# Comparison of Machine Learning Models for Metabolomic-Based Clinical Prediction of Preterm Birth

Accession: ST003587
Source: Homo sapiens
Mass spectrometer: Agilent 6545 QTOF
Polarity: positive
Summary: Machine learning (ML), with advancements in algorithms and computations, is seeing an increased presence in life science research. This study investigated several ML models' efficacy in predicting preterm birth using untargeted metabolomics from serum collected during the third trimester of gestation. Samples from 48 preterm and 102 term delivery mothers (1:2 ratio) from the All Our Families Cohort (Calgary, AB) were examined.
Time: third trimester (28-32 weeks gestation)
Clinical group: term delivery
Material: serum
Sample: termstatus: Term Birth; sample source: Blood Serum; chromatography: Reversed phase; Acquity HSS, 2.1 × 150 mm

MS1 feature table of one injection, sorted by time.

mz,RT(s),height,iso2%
184.094,118,1.2e3,-
192.032,118,1.2e3,-
315.041,118,1.2e3,-
359.067,118,1.1e3,-
139.033,118,4.1e3,-
181.058,118,1.8e3,-
138.052,118,8.2e2,-
93.010,119,1.5e3,-
277.059,119,1.5e3,-
231.083,119,3.9e3,-
113.523,119,3.0e3,-
167.002,119,1.9e3,-
217.038,119,1.2e3,-
245.062,119,1.1e3,-
151.036,119,7.0e2,-
166.039,119,1.5e3,-
231.017,119,1.3e3,-
223.082,120,1.5e3,-
242.010,120,6.9e2,-
204.123,120,4.8e3,-
225.073,120,1.2e3,-
145.035,120,8.1e2,-
186.081,120,7.4e2,-
212.089,121,5.2e3,-
182.079,121,1.3e3,-
273.093,121,8.8e2,-
172.133,121,1.8e3,-
183.062,122,1.1e3,-
253.117,122,4.1e3,-
235.136,122,9.2e2,-
97.969,123,1.1e3,-
195.062,123,9.7e2,-
228.573,123,8.6e2,-
239.077,124,1.6e3,-
246.133,124,1.5e3,-
88.076,124,1.2e3,-
188.128,124,1.0e3,-
83.085,124,8.8e2,-
262.127,125,2.5e3,-
182.985,126,1.2e3,-
158.026,127,7.4e2,-
122.964,128,1.5e3,-
122.096,128,1.3e3,-
68.993,128,4.5e3,-
198.073,128,1.1e3,-
158.003,129,1.6e3,-
156.026,129,9.2e2,-
104.008,129,8.9e2,-
166.047,130,1.2e3,-
168.063,131,2.5e3,-
156.063,131,1.5e3,-
210.073,131,8.2e2,-
183.528,131,1.4e3,-
289.124,131,1.3e3,-
248.112,132,8.5e2,-
227.052,132,2.1e3,-
101.059,132,1.8e3,-
196.028,132,7.0e2,-
247.048,133,3.1e3,-
163.033,133,7.0e2,-
328.101,133,1.0e3,-
351.087,133,8.5e2,-
210.112,133,7.2e2,-
162.091,133,1.2e3,-
98.518,134,2.4e3,-
299.047,134,2.2e3,-
99.044,134,4.9e3,-
277.065,134,1.8e3,-
139.036,134,4.4e3,-
124.028,134,3.9e3,-
136.028,134,1.2e3,-
240.084,134,7.9e2,-
267.132,134,8.8e2,-
212.000,135,1.4e3,-
137.059,135,8.3e2,-
323.156,135,1.6e3,-
157.047,135,5.3e3,-
193.045,136,1.1e3,-
204.123,136,1.7e3,-
113.059,137,9.6e2,-
61.007,139,1.1e3,-
247.128,140,9.3e2,-
214.118,140,1.1e3,-
132.003,140,4.8e3,-
203.089,140,4.0e3,-
106.004,140,7.9e2,-
156.063,141,3.9e3,-
237.109,141,1.6e3,-
149.020,142,1.5e3,-
188.121,143,9.7e2,-
81.520,143,8.7e2,-
84.960,143,2.8e3,-
155.068,144,8.0e2,-
102.091,144,1.1e3,-
111.091,145,3.9e3,-
169.047,145,3.1e3,-
242.099,145,8.3e2,-
239.138,145,7.4e2,-
245.099,145,5.5e3,-
228.085,145,1.0e3,-
188.127,146,1.0e3,-
217.097,147,7.8e2,-
163.034,148,5.1e3,-
136.075,148,9.5e2,-
202.143,148,2.0e3,-
192.065,149,1.2e3,-
260.148,149,1.1e3,-
203.022,149,9.2e2,-
141.051,149,9.0e2,-
216.123,149,1.2e3,-
94.065,149,7.2e2,-
187.093,149,2.8e3,-
223.082,149,1.1e3,-
256.115,150,7.2e2,-
215.052,150,2.7e3,-
275.109,150,2.3e3,-
305.084,152,1.0e3,-
172.096,152,7.0e2,-
105.044,152,8.0e2,-
250.038,153,1.4e3,-
107.049,153,5.7e3,-
188.068,153,5.4e3,-
102.046,153,2.0e3,-
280.091,153,9.4e2,-
149.060,154,5.4e3,-
91.054,154,4.2e3,-
77.038,154,3.8e3,-
210.049,154,3.2e3,-
225.123,154,2.1e3,-
119.073,154,1.2e3,-
283.164,154,8.2e2,-
93.070,154,1.9e3,-
167.068,154,1.6e3,-
282.119,154,1.5e3,-
105.070,154,1.4e3,-
118.065,154,1.4e3,-
132.052,154,7.3e2,-
243.083,155,2.8e3,-
211.056,156,8.9e2,-
175.107,156,1.7e3,-
87.080,156,1.1e3,-
328.138,156,2.6e3,-
189.043,156,2.5e3,-
118.046,156,1.2e3,-
92.535,157,1.2e3,-
113.059,157,9.9e2,-
310.127,158,9.7e2,-
101.079,158,3.5e3,-
193.045,158,8.4e2,-
184.028,159,7.9e2,-
90.028,160,8.4e2,-
199.057,160,5.7e3,-
187.057,160,1.1e3,-
159.065,161,7.2e2,-
90.091,161,1.8e3,-
158.117,162,4.4e3,-
198.073,162,5.9e3,-
173.080,162,2.0e3,-
204.123,162,1.9e3,-
261.058,162,9.7e2,-
114.091,163,1.3e3,-
125.070,163,5.8e3,-
271.074,164,5.3e3,-
169.083,164,1.2e3,-
192.062,164,2.4e3,-
180.101,165,1.1e3,-
274.127,165,2.4e3,-
215.088,165,2.3e3,-
270.144,165,8.7e2,-
186.073,166,1.4e3,-
187.094,166,1.1e3,-
296.109,166,7.1e2,-
231.083,167,1.3e3,-
181.093,167,1.0e3,-
139.075,167,1.3e3,-
97.064,167,8.5e2,-
100.017,167,6.9e2,-
205.044,167,4.4e3,-
319.099,167,9.2e2,-
146.041,168,8.0e2,-
195.062,168,2.2e3,-
125.059,168,1.8e3,-
120.531,168,1.4e3,-
240.122,168,8.9e2,-
139.006,168,7.6e2,-
164.068,169,1.1e3,-
269.148,169,9.8e2,-
185.041,169,3.4e3,-
295.127,169,1.0e3,-
334.172,170,1.3e3,-
307.161,170,6.9e2,-
224.126,170,1.2e3,-
155.118,170,1.1e3,-
239.088,170,9.6e2,-
216.123,171,4.0e3,-
321.141,171,1.5e3,-
219.112,171,7.9e2,-
299.159,171,7.0e2,-
320.157,171,1.9e3,-
284.111,171,7.9e2,-
